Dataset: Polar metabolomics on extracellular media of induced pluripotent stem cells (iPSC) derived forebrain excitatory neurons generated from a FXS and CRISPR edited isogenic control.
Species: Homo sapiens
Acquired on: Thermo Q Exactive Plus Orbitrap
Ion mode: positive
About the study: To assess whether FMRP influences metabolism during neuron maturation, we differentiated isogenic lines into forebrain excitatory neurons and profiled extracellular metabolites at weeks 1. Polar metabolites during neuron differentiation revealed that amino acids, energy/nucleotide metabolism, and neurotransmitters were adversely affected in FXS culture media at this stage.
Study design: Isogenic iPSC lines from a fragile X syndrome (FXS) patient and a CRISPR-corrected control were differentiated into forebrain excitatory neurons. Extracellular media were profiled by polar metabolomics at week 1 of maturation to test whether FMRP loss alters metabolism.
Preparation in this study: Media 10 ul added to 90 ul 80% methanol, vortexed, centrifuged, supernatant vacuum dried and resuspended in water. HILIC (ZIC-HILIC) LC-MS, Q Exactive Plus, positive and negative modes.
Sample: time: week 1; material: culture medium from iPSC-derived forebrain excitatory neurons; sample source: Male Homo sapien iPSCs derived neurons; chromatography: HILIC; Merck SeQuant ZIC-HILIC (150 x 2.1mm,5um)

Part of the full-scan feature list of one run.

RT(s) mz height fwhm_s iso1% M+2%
890 103.956 2.0e4 12 - -
890 175.144 1.6e4 19 - -
892 110.072 2.3e5 6 - -
893 74.061 2.4e5 52 - -
893 154.098 3.2e4 105 - -
893 200.165 2.1e4 10 - -
893 117.960 2.0e4 10 - -
893 113.035 1.9e4 15 - -
893 133.086 1.9e4 13 - -
893 187.108 1.6e4 10 - -
895 285.181 2.5e4 25 - -
895 219.983 2.1e4 29 - -
895 220.169 2.0e4 19 - -
896 74.101 4.3e4 9 - -
896 235.180 2.4e4 35 - -
896 158.137 2.4e4 9 - -
896 170.925 2.4e4 38 - -
896 130.933 2.3e4 16 - -
896 261.946 2.3e4 38 - -
896 195.113 2.2e4 20 - -
896 134.060 1.6e4 12 - -
898 212.105 4.2e4 10 - -
898 134.081 3.0e4 58 - -
898 194.940 2.7e4 58 - -
898 227.102 2.6e4 19 - -
898 197.017 1.8e4 16 - -
898 119.093 1.6e4 10 - -
899 95.061 3.9e5 13 - -
899 118.099 2.3e4 7 - -
899 179.154 2.2e4 26 - -
899 178.086 1.8e4 12 - -
900 110.072 2.2e5 35 - -
900 140.071 2.6e4 58 - -
902 213.215 2.0e4 29 - -
902 173.992 1.9e4 33 - -
903 216.123 1.9e4 12 - -
903 237.909 1.5e4 9 - -
905 198.906 2.1e4 25 - -
905 212.165 2.0e4 16 - -
905 275.175 2.0e4 22 - -
905 224.114 1.9e4 19 - -
905 167.093 1.7e4 12 - -
906 182.085 3.5e4 32 - -
906 154.948 2.7e4 168 - -
908 187.108 2.9e4 26 - -
908 87.045 2.5e4 39 - -
908 117.960 2.1e4 10 - -
908 84.064 2.0e4 10 - -
908 130.162 2.0e4 19 - -
909 185.128 2.4e4 12 - -
909 118.074 2.2e4 30 - -
909 164.115 1.7e4 9 - -
911 120.091 3.7e4 9 - -
911 160.116 3.3e4 28 - -
911 84.056 2.5e4 83 - -
911 165.071 2.3e4 33 - -
912 100.112 4.6e5 29 - -
912 104.071 3.3e5 33 - -
912 74.103 6.7e4 16 - -
912 118.099 3.1e4 23 - -
912 162.907 2.9e4 36 - -
912 211.952 2.6e4 39 - -
912 175.144 2.1e4 13 - -
912 142.098 1.9e4 22 - -
912 203.107 1.8e4 7 - -
914 118.069 2.6e4 16 - -
914 282.933 2.2e4 19 - -
914 97.065 2.0e4 10 - -
915 118.092 3.3e4 30 - -
915 146.154 2.3e4 23 - -
915 181.097 1.8e4 23 - -
916 124.041 1.6e5 55 - -
916 212.087 3.5e4 26 - -
916 123.092 3.1e4 65 - -
916 83.050 2.4e4 26 - -
916 238.898 2.3e4 12 - -
916 158.093 2.1e4 13 - -
916 278.202 1.9e4 16 - -
916 209.165 1.8e4 16 - -
918 146.060 2.4e4 23 - -
918 235.080 2.3e4 13 - -
918 171.117 1.9e4 19 - -
919 141.051 2.3e5 58 - -
919 197.129 2.9e4 45 - -
919 172.146 2.8e4 48 - -
919 283.165 2.5e4 52 - -
919 260.925 1.9e4 16 - -
919 120.056 1.8e4 12 - -
919 168.077 1.8e4 10 - -
921 165.102 2.7e4 81 - -
921 223.119 2.4e4 20 - -
921 195.138 2.3e4 30 - -
921 221.931 1.9e4 15 - -
921 145.986 1.8e4 13 - -
921 261.088 1.7e4 15 - -
922 133.086 2.1e4 15 - -
924 285.200 2.4e4 32 - -
925 212.105 4.6e4 28 - -
925 117.960 2.2e4 12 - -
925 116.075 2.1e4 7 - -
925 194.154 2.0e4 17 - -
925 138.103 2.0e4 28 - -
925 187.144 1.9e4 17 - -
925 140.972 1.6e4 13 - -
927 285.181 3.0e4 49 - -
927 203.184 2.9e4 42 - -
927 94.046 2.2e4 13 - -
927 170.093 1.7e4 29 - -
928 113.091 2.7e4 9 - -
928 135.077 2.2e4 20 - -
929 74.095 1.2e5 15 - -
929 251.070 2.0e4 39 - -
929 147.055 1.8e4 23 - -
931 216.066 2.1e4 15 - -
931 188.107 2.1e4 33 - -
931 185.128 1.8e4 15 - -
931 121.101 1.7e4 26 - -
932 220.925 2.9e4 44 - -
932 175.144 2.4e4 29 - -
932 181.122 2.1e4 52 - -
932 196.170 1.9e4 10 - -
932 297.960 1.7e4 16 - -
934 234.149 2.2e4 33 - -
934 184.133 2.2e4 20 - -
934 171.157 1.9e4 29 - -
935 213.123 2.8e4 41 - -
935 212.165 2.4e4 25 - -
935 158.137 2.2e4 13 - -
938 95.061 4.4e5 33 - -
938 212.106 4.6e4 22 - -
938 113.060 3.0e4 52 - -
938 237.196 2.9e4 73 - -
938 116.075 2.8e4 26 - -
938 137.107 2.4e4 49 - -
941 242.879 2.0e4 22 - -
941 116.127 1.7e4 7 - -
943 104.071 3.4e5 55 - -
943 140.068 3.2e4 64 - -
943 133.086 2.3e4 9 - -
943 197.017 2.2e4 35 - -
943 110.097 1.7e4 12 - -
944 70.066 3.4e5 10 - -
944 192.175 1.6e4 10 - -
945 200.201 2.6e4 36 - -
945 147.065 2.6e4 13 - -
945 97.065 2.2e4 17 - -
945 116.067 2.1e4 17 - -
945 145.986 2.1e4 23 - -
945 119.040 2.0e4 13 - -
945 167.082 1.9e4 10 - -
945 235.081 1.9e4 10 - -
947 118.082 6.2e4 16 - -
947 118.075 2.9e4 17 - -
947 275.091 2.4e4 83 - -
947 212.165 2.3e4 9 - -
947 118.099 2.1e4 17 - -
947 282.933 2.0e4 28 - -
947 183.102 2.0e4 10 - -
947 328.223 1.8e4 12 - -
947 176.107 1.8e4 19 - -
947 186.912 1.8e4 12 - -
947 181.097 1.7e4 19 - -
948 234.918 2.8e4 23 - -
948 197.129 2.5e4 7 - -
948 182.081 2.3e4 29 - -
948 183.028 2.1e4 12 - -
948 229.236 2.1e4 13 - -
948 221.931 2.0e4 13 - -
948 124.004 2.0e4 13 - -
948 128.090 1.6e4 12 - -
950 259.891 2.5e4 20 - -
951 120.091 4.1e4 38 - -
951 94.046 2.0e4 6 - -
953 147.076 2.5e4 23 - -
953 185.128 2.3e4 12 - -
953 116.127 2.0e4 13 - -
954 162.076 2.7e4 25 - -
956 222.966 2.8e4 125 - -
956 106.051 2.6e4 77 - -
956 170.925 2.6e4 38 - -
956 238.943 2.3e4 23 - -
956 275.175 2.0e4 17 - -
956 199.170 1.8e4 15 - -
956 260.925 1.7e4 15 - -
957 211.952 2.5e4 26 - -
957 222.921 2.3e4 28 - -
957 290.034 1.9e4 13 - -
957 119.093 1.7e4 20 - -
959 186.149 2.3e4 99 - -
959 183.113 2.1e4 16 - -
959 93.070 1.9e4 10 - -
960 89.108 2.2e5 84 - -
960 105.074 2.7e4 17 - -
960 228.123 2.2e4 7 - -
960 146.060 2.2e4 17 - -
960 261.088 2.2e4 10 - -
960 169.072 2.2e4 20 - -
960 251.070 1.8e4 7 - -
961 206.025 2.4e4 19 - -
961 175.144 2.3e4 25 - -
961 83.050 1.9e4 12 - -
961 147.065 1.9e4 16 - -
961 143.011 1.9e4 16 - -
961 304.937 1.7e4 9 - -
961 291.640 1.6e4 15 - -
963 184.133 2.7e4 25 - -
963 183.102 2.3e4 10 - -
963 153.066 1.9e4 15 - -
963 170.154 1.8e4 17 - -
964 212.165 2.5e4 6 - -
964 274.057 2.3e4 28 - -
964 146.154 2.2e4 10 - -
964 173.992 1.9e4 10 - -
966 113.035 2.4e4 23 - -
966 115.054 2.4e4 15 - -
966 167.082 2.0e4 13 - -
966 240.108 1.9e4 15 - -
967 74.095 1.1e5 25 - -
967 224.114 2.4e4 20 - -
967 164.115 1.7e4 10 - -
969 168.946 2.4e4 30 - -
969 238.144 2.2e4 19 - -
969 108.081 2.0e4 15 - -
970 118.083 6.1e4 9 - -
970 212.087 3.3e4 23 - -
970 240.170 2.3e4 19 - -
970 203.107 2.2e4 20 - -
970 158.137 2.2e4 13 - -
970 162.091 2.0e4 23 - -
970 219.983 2.0e4 29 - -
970 314.269 1.8e4 62 - -
972 100.112 4.4e5 41 - -
972 70.066 3.5e5 6 - -
972 183.113 2.5e4 12 - -
972 146.060 2.3e4 15 - -
972 235.180 1.9e4 22 - -
972 194.154 1.6e4 12 - -
973 285.200 2.6e4 46 - -
973 168.123 2.4e4 25 - -
973 200.128 2.0e4 9 - -
973 117.068 1.9e4 12 - -
973 285.181 1.6e4 10 - -
974 194.940 2.1e4 26 - -
974 300.217 1.8e4 10 - -
974 166.083 1.5e4 10 - -
976 116.962 2.5e4 26 - -
977 187.108 2.5e4 46 - -
977 167.093 1.8e4 12 - -
979 291.069 2.6e4 9 - -
980 180.138 2.5e4 7 - -
980 118.074 2.4e4 19 - -
980 103.131 1.7e4 9 - -
983 159.100 2.8e4 73 - -
983 185.117 1.7e4 15 - -
985 124.004 1.8e4 9 - -
